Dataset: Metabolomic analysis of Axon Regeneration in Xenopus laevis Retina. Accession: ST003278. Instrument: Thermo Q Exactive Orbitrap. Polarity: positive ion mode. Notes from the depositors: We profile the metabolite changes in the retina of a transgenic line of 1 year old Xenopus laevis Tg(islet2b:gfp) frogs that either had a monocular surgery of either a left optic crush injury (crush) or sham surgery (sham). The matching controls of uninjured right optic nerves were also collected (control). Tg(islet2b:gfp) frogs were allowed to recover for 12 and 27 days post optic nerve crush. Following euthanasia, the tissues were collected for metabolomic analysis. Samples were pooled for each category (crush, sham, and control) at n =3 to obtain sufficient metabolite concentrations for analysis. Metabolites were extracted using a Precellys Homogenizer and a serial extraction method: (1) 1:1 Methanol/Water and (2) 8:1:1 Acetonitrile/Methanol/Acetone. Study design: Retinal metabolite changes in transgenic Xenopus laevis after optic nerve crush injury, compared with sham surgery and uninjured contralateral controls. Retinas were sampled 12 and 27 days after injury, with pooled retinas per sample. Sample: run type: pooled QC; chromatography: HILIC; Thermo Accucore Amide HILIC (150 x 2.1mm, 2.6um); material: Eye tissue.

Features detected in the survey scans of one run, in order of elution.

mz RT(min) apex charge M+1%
102.0914 0.46 5.8e5 - -
352.1806 0.48 6.2e5 1 23
284.3295 0.50 1.5e7 1 21
304.2983 0.50 1.8e6 1 23
332.3294 0.50 1.8e6 1 24
146.1169 0.50 1.6e6 1 7
256.2986 0.50 1.5e6 1 18
279.0919 0.50 1.1e6 1 19
298.3089 0.50 9.9e5 1 19
167.1535 0.50 9.1e5 1 9
113.1071 0.50 6.9e5 1 6
263.0876 0.50 4.4e5 1 16
74.0968 0.53 3.2e6 1 5
105.1102 0.53 1.0e6 1 4
86.0966 0.55 4.7e5 - -
104.1070 0.61 5.9e6 1 5
74.0968 0.61 3.2e6 - -
104.1068 0.65 1.9e7 1 7
104.1068 0.68 2.4e7 1 5
86.0966 0.68 8.6e6 1 6
102.0913 0.68 4.7e6 1 5
284.3297 0.70 1.2e7 1 21
146.1169 0.70 1.5e6 1 7
304.2984 0.70 1.5e6 1 22
332.3295 0.70 1.4e6 1 25
256.2986 0.70 1.2e6 1 17
279.0920 0.70 1.1e6 1 20
298.3090 0.70 8.7e5 1 18
113.1071 0.70 7.7e5 1 6
167.1535 0.70 6.5e5 1 9
104.1071 0.77 1.0e6 - -
205.0786 0.81 2.6e6 - -
146.1170 0.81 7.8e5 - -
86.0967 0.82 1.4e6 - -
105.0423 0.82 8.1e5 - -
102.0914 0.82 7.0e5 - -
86.0967 0.87 3.0e6 1 5
74.0969 0.87 7.3e5 - -
105.1103 0.87 4.6e5 - -
88.1123 0.87 4.5e5 - -
